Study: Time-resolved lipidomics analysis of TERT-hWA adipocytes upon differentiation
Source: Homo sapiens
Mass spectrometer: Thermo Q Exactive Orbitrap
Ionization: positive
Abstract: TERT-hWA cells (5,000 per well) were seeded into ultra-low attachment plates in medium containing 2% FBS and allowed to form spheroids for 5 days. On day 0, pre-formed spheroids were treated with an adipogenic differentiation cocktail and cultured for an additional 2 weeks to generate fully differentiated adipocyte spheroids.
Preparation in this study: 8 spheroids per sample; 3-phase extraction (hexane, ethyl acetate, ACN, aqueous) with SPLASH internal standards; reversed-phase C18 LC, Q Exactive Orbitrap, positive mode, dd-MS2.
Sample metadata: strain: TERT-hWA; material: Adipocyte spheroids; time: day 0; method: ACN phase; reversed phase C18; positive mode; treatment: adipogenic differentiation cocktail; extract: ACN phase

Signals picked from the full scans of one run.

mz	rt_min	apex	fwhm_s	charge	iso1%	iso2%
476.848	33.46	1.5e4	66	-	-	-
726.632	33.51	1.2e4	68	-	-	-
408.861	33.51	1.1e4	27	-	-	-
280.176	33.51	1.0e4	55	-	-	-
254.140	33.55	7.8e3	19	-	-	-
374.219	33.60	1.0e4	30	-	-	-
338.218	33.60	9.5e3	55	-	-	-
325.897	33.64	1.1e4	82	-	-	-
556.708	33.64	1.0e4	71	-	-	-
376.821	33.64	1.0e4	22	-	-	-
402.250	33.64	9.5e3	49	-	-	-
704.650	33.69	1.3e4	46	-	-	-
258.930	33.69	1.2e4	63	-	-	-
360.906	33.69	1.2e4	79	-	-	-
600.672	33.69	1.1e4	82	-	-	-
618.775	33.69	9.1e3	66	-	-	-
518.752	33.73	1.9e4	88	-	-	-
439.830	33.73	1.5e4	88	-	-	-
342.964	33.73	1.1e4	79	-	-	-
455.803	33.73	9.4e3	66	-	-	-
329.889	33.73	9.2e3	55	-	-	-
324.203	33.73	8.3e3	19	-	-	-
498.784	33.78	1.5e4	88	-	-	-
634.758	33.78	1.3e4	88	-	-	-
254.161	33.78	1.2e4	93	-	-	-
526.767	33.78	9.6e3	49	-	-	-
361.981	33.78	8.6e3	25	-	-	-
566.771	33.83	1.5e4	93	-	-	-
660.685	33.83	1.3e4	57	-	-	-
354.937	33.83	1.1e4	38	-	-	-
409.850	33.83	9.4e3	30	-	-	-
316.930	33.83	8.9e3	41	-	-	-
389.947	33.83	8.2e3	36	-	-	-
622.739	33.87	1.5e4	85	-	-	-
292.943	33.87	1.3e4	85	-	-	-
416.908	33.87	1.2e4	79	-	-	-
526.729	33.87	1.2e4	85	-	-	-
315.909	33.87	1.2e4	49	-	-	-
351.855	33.87	9.4e3	17	-	-	-
310.239	33.87	7.6e3	33	-	-	-
638.703	33.92	1.2e4	60	-	-	-
624.734	33.92	1.1e4	66	-	-	-
265.181	33.96	1.1e4	33	-	-	-
283.867	33.96	1.1e4	71	-	-	-
388.235	33.96	9.7e3	90	-	-	-
652.689	33.96	8.4e3	49	-	-	-
302.270	34.01	9.4e3	77	-	-	-
296.875	34.01	9.2e3	77	-	-	-
302.922	34.01	9.0e3	19	-	-	-
338.925	34.05	1.8e4	93	-	-	-
570.771	34.10	9.9e3	16	-	-	-
256.088	34.10	8.9e3	41	-	-	-
260.002	34.14	1.3e4	52	-	-	-
428.779	34.14	1.2e4	36	-	-	-
504.747	34.14	1.1e4	93	-	-	-
352.249	34.14	9.5e3	41	-	-	-
453.801	34.19	1.4e4	66	-	-	-
696.788	34.19	1.1e4	88	-	-	-
578.690	34.19	1.1e4	49	-	-	-
568.714	34.19	9.3e3	22	-	-	-
350.327	34.19	9.3e3	24	-	-	-
282.208	34.19	8.8e3	22	-	-	-
464.287	34.24	8.0e3	36	-	-	-
341.862	34.28	1.1e4	66	-	-	-
304.301	34.28	9.5e3	36	-	-	-
315.909	34.33	1.0e4	14	-	-	-
274.238	34.37	1.1e4	87	-	-	-
386.255	34.37	1.0e4	27	-	-	-
282.192	34.42	1.0e4	88	-	-	-
513.324	34.46	1.0e4	36	-	-	-
355.289	34.46	8.7e3	36	-	-	-
257.212	34.51	1.1e4	16	-	-	-
302.160	34.51	8.1e3	14	-	-	-
610.186	34.56	1.3e4	104	-	-	-
298.202	34.60	1.2e4	109	-	-	-
582.743	34.60	1.2e4	79	-	-	-
324.202	34.60	1.1e4	14	-	-	-
256.264	34.60	1.0e4	52	-	-	-
